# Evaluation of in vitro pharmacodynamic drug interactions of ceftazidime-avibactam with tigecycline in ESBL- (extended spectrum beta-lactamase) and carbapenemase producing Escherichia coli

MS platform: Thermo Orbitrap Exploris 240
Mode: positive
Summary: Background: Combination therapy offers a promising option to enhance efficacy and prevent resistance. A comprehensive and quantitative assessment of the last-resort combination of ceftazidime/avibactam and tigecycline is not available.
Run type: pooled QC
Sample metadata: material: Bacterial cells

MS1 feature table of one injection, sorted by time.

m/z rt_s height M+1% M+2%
526.4308 43 1.4e6 28 -
540.4463 43 1.3e6 34 -
482.4046 43 1.3e6 29 -
404.2276 43 1.3e6 29 -
357.1905 43 1.2e6 20 -
688.5192 43 1.2e6 33 -
584.4724 43 1.1e6 37 -
628.4985 43 1.0e6 24 -
408.3680 43 9.7e5 28 -
614.4828 43 9.4e5 45 -
434.2746 43 9.3e5 25 -
732.5454 43 8.2e5 46 -
658.5088 43 7.5e5 39 -
389.2168 43 7.3e5 - -
369.1905 43 7.1e5 23 -
672.5245 43 7.1e5 36 -
492.2799 43 6.7e5 27 -
702.5347 43 6.1e5 41 -
244.1905 43 6.1e5 - -
507.2712 43 6.0e5 36 -
526.3945 43 5.5e5 30 -
355.1747 43 5.5e5 - -
305.1743 43 5.5e5 - -
394.3524 43 5.5e5 34 -
209.1534 43 5.5e5 - -
570.4204 43 5.3e5 32 -
468.3890 44 3.1e6 30 -
424.3630 44 2.7e6 23 -
269.1381 44 2.1e6 15 -
504.3232 44 1.3e6 35 -
241.1432 44 1.2e6 - -
438.3785 44 1.2e6 24 -
318.2399 44 1.1e6 - -
363.3101 44 8.9e5 25 -
301.1642 44 8.9e5 21 -
257.1381 44 8.5e5 - -
322.2009 44 8.4e5 21 -
318.1908 44 6.2e5 - -
475.2969 44 6.2e5 30 -
440.3577 44 5.7e5 - -
484.3839 44 5.7e5 27 30
319.2839 44 5.4e5 - -
528.4100 44 5.1e5 - -
614.4465 44 5.0e5 47 -
432.2377 45 2.3e6 - -
382.2794 45 5.0e5 - -
280.2632 46 3.8e6 18 -
387.1928 46 3.8e6 20 -
338.3414 46 3.7e6 24 3
268.2269 46 2.7e6 17 -
228.1956 46 2.1e6 16 -
336.2505 46 1.0e6 20 19
334.2348 46 9.9e5 - -
294.2424 47 4.2e6 17 -
298.2737 47 2.8e6 17 -
312.2530 47 2.3e6 18 17
292.2269 47 1.9e6 19 -
310.2374 47 1.8e6 24 -
313.2483 47 1.8e6 22 -
316.2843 47 1.8e6 19 -
314.2687 47 1.7e6 20 -
252.2320 47 1.2e6 19 -
350.2299 47 6.0e5 - -
320.1701 47 5.8e5 - -
338.2662 47 5.7e5 - -
366.2250 47 5.1e5 - -
322.1581 47 5.1e5 - -
299.2326 48 3.2e6 16 -
347.2326 48 1.7e6 28 -
344.2426 48 1.6e6 15 -
384.2854 48 7.3e5 - -
270.2425 48 7.1e5 - -
309.2266 48 7.1e5 - -
418.2697 48 6.2e5 - -
279.2316 48 6.0e5 - -
343.2224 48 5.8e5 - -
472.3016 48 5.2e5 - -
298.3465 49 2.1e6 22 -
327.1911 49 1.9e6 - -
333.2169 49 1.7e6 23 -
368.4247 49 1.5e6 22 -
278.2476 49 1.4e6 18 -
359.2174 49 1.3e6 - -
328.2479 49 1.2e6 - -
270.3153 49 9.6e5 - -
308.2219 49 6.9e5 - -
72.0806 49 6.5e5 - -
315.1910 49 5.9e5 - -
326.2323 49 5.3e5 - -
305.1856 50 4.3e6 16 -
368.2541 50 3.8e6 - -
453.3067 50 3.4e6 - -
467.3224 50 3.3e6 - -
297.2169 50 2.8e6 - -
354.2384 50 2.7e6 19 -
325.1754 50 2.0e6 - -
158.1173 50 2.0e6 - -
331.2009 50 1.9e6 - -
261.1594 50 1.8e6 - -
315.2275 50 1.8e6 - -
301.2118 50 1.5e6 - -
358.3675 50 1.5e6 - -
181.1334 50 1.5e6 - -
402.2381 50 1.1e6 - -
420.2489 50 1.0e6 - -
352.2228 50 8.7e5 - -
341.2431 50 5.3e5 - -
434.2643 50 5.3e5 - -
489.3065 51 4.7e6 - -
392.2540 51 4.1e6 - -
213.1595 51 3.8e6 14 -
552.3383 51 2.7e6 - -
505.3014 51 2.2e6 - -
473.2753 51 1.9e6 - -
385.1967 51 1.5e6 - -
472.2478 51 1.4e6 - -
520.3324 51 1.4e6 - -
86.0956 51 1.3e6 - -
324.1915 51 1.2e6 - -
358.2331 51 9.1e5 - -
287.1962 51 8.2e5 - -
608.3842 51 7.9e5 - -
381.2146 51 7.4e5 - -
359.1809 51 7.3e5 - -
460.2633 51 6.9e5 - -
228.4170 51 5.9e5 - -
414.2595 51 5.7e5 - -
247.1439 51 5.5e5 - -
569.3139 51 5.4e5 - -
425.2756 51 5.3e5 - -
400.2439 51 4.9e5 - -
257.1857 52 3.5e6 - -
498.3026 52 1.4e6 - -
423.2598 52 1.2e6 - -
457.2651 52 9.1e5 - -
288.2894 52 7.9e5 - -
454.2655 52 6.6e5 - -
409.1832 52 6.5e5 - -
417.2163 52 6.2e5 - -
386.2283 52 5.9e5 - -
472.2842 52 5.8e5 - -
369.1653 52 9.7e5 - -
511.2867 52 8.2e5 - -
612.3341 52 7.0e5 - -
429.2704 53 9.6e5 - -
489.2370 54 1.1e6 35 -
527.2817 54 1.0e6 - -
497.2713 55 3.1e6 26 -
463.2886 55 2.5e6 26 -
411.2599 55 2.3e6 25 -
374.2282 55 1.9e6 22 -
440.2499 55 1.1e6 - -
261.1267 55 1.1e6 - -
433.2419 55 7.7e5 - -
179.1541 55 6.8e5 - -
415.2548 56 4.0e6 20 -
326.2071 56 3.7e6 - -
118.0861 56 3.2e6 - -
227.1388 56 2.7e6 12 -
364.1839 56 1.5e6 - -
479.2623 56 1.4e6 25 -
371.2285 56 1.3e6 - -
213.1232 56 1.2e6 - -
291.1700 56 9.5e5 - -
378.2133 56 7.8e5 - -
397.2443 56 7.1e5 - -
380.1579 56 6.8e5 - -
519.2535 56 6.5e5 - -
707.4302 56 5.5e5 - -
165.1384 56 5.5e5 - -
270.1922 57 1.8e6 12 -
479.2971 57 1.8e6 34 -
261.1229 57 1.6e6 - -
243.1490 57 7.8e5 - -
332.2177 58 4.4e6 19 -
255.1701 58 3.4e6 13 -
242.1861 58 3.3e6 - -
191.1541 58 2.0e6 19 -
259.1649 58 1.7e6 - -
340.1863 58 1.6e6 - -
360.1915 58 1.3e6 - -
360.1584 58 1.1e6 - -
321.1806 58 1.1e6 - -
263.1385 58 8.2e5 - -
414.2345 58 8.0e5 - -
657.4166 58 7.6e5 - -
443.2497 58 7.4e5 - -
375.1775 58 5.4e5 - -
177.1384 58 5.0e5 - -
243.1337 59 4.6e6 12 6
376.1863 59 3.5e6 18 -
485.2600 59 3.2e6 - -
584.3282 59 2.3e6 - -
151.1228 59 1.1e6 - -
584.3644 59 8.9e5 - -
225.1232 59 8.1e5 - -
600.3958 59 7.2e5 - -
570.3488 59 6.9e5 - -
178.0683 59 6.5e5 - -
302.2071 59 6.2e5 - -
